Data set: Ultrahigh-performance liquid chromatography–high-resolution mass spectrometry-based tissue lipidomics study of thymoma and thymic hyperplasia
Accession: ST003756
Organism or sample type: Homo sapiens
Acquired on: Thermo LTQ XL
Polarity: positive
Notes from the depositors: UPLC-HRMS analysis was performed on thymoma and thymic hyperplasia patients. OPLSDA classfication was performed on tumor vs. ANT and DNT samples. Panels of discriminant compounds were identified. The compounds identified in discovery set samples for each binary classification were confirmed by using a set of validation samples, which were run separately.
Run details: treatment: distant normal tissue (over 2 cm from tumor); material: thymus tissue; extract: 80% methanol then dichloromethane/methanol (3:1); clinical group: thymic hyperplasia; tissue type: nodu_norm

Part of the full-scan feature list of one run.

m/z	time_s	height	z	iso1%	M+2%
760.642	924	1.9e4	1	53	-
670.632	925	6.8e4	1	31	7
914.778	925	5.7e4	1	55	5
100.111	926	1.3e4	-	-	-
647.555	926	8.8e3	1	41	-
712.643	927	5.8e4	1	39	8
668.615	927	6.3e3	1	40	-
684.611	928	4.4e4	1	40	8
130.085	929	1.5e4	-	-	-
679.705	930	4.5e4	1	36	8
874.320	930	1.7e4	1	78	51
144.101	930	1.2e4	-	-	-
196.875	930	8.6e3	-	-	-
836.730	930	8.0e3	-	-	-
966.808	930	7.0e3	1	75	-
838.747	930	6.3e3	-	-	-
872.706	931	1.7e4	1	50	-
886.745	931	1.4e4	1	62	-
710.627	932	5.4e4	1	38	-
846.691	932	6.4e3	1	72	-
143.154	933	9.2e3	-	-	-
920.813	934	1.0e4	1	28	-
108.921	935	4.5e4	-	-	-
109.033	935	4.2e4	-	-	-
109.143	935	3.8e4	-	-	-
109.255	935	1.9e4	-	-	-
834.715	935	1.0e4	1	53	-
844.730	936	9.3e3	-	-	-
880.756	936	7.3e3	1	68	-
650.642	937	6.2e4	1	31	5
906.773	937	4.8e4	1	46	-
816.704	937	3.6e4	1	43	-
788.673	937	3.3e4	1	45	-
744.651	937	2.0e4	1	51	14
699.593	937	1.9e4	1	35	-
130.158	937	1.8e4	-	-	-
238.094	937	1.1e4	-	-	-
695.699	937	7.7e3	1	44	-
808.699	937	6.3e3	-	-	-
560.574	938	1.4e4	1	41	-
960.820	939	3.9e4	1	59	-
665.689	939	9.1e3	1	42	-
830.661	940	2.8e4	1	45	-
824.730	940	6.8e3	1	57	-
145.169	941	6.1e4	-	-	-
842.721	941	4.6e4	1	50	-
790.690	942	6.6e4	1	39	8
762.658	942	3.6e4	1	50	-
814.689	942	3.4e4	-	-	-
196.876	942	8.1e3	-	-	-
890.778	943	7.7e4	1	43	-
944.825	943	5.6e4	1	46	-
698.627	943	6.7e3	1	40	-
864.762	944	2.0e4	1	59	10
724.642	944	1.3e4	1	42	-
842.588	945	2.1e4	1	41	-
814.556	945	9.8e3	1	39	-
760.860	945	6.1e3	1	64	-
778.689	946	2.6e4	1	43	10
750.657	946	1.7e4	1	44	-
801.671	946	7.2e3	-	-	-
946.831	948	1.0e4	-	-	-
436.341	949	8.3e4	-	-	-
892.737	951	5.7e4	1	50	-
948.339	951	2.4e4	1	85	72
866.720	951	1.5e4	1	51	-
868.736	951	1.4e4	1	67	-
840.704	951	1.4e4	1	62	-
802.689	951	8.6e3	-	-	-
800.540	951	6.7e3	-	-	-
920.768	952	6.0e4	1	54	16
102.258	952	1.3e4	-	-	-
437.343	953	1.5e4	-	-	-
1082.324	954	5.4e4	1	103	90
892.794	954	5.1e4	1	58	-
117.146	954	2.7e4	-	-	-
117.257	954	2.7e4	-	-	-
117.368	954	2.4e4	-	-	-
743.614	954	6.1e3	-	-	-
740.674	955	7.6e4	1	33	9
920.825	955	6.6e4	1	50	16
712.643	955	5.7e4	1	43	10
946.840	955	3.0e4	1	64	-
866.778	955	1.3e4	1	48	-
141.113	956	9.9e3	-	-	-
776.673	956	9.8e3	1	47	-
378.999	956	7.7e3	-	-	-
936.819	957	1.3e4	1	50	17
769.628	957	6.7e3	1	40	-
878.757	959	4.4e4	1	49	17
815.689	959	3.3e4	-	-	-
962.834	959	1.2e4	-	-	-
138.054	959	9.7e3	-	-	-
946.783	961	2.7e4	1	50	23
821.659	961	6.5e3	1	75	-
918.751	962	2.5e4	1	71	-
1061.823	962	7.0e3	1	77	-
895.810	963	8.3e3	-	-	-
752.674	966	4.0e4	1	43	-
726.658	966	1.3e4	1	47	-
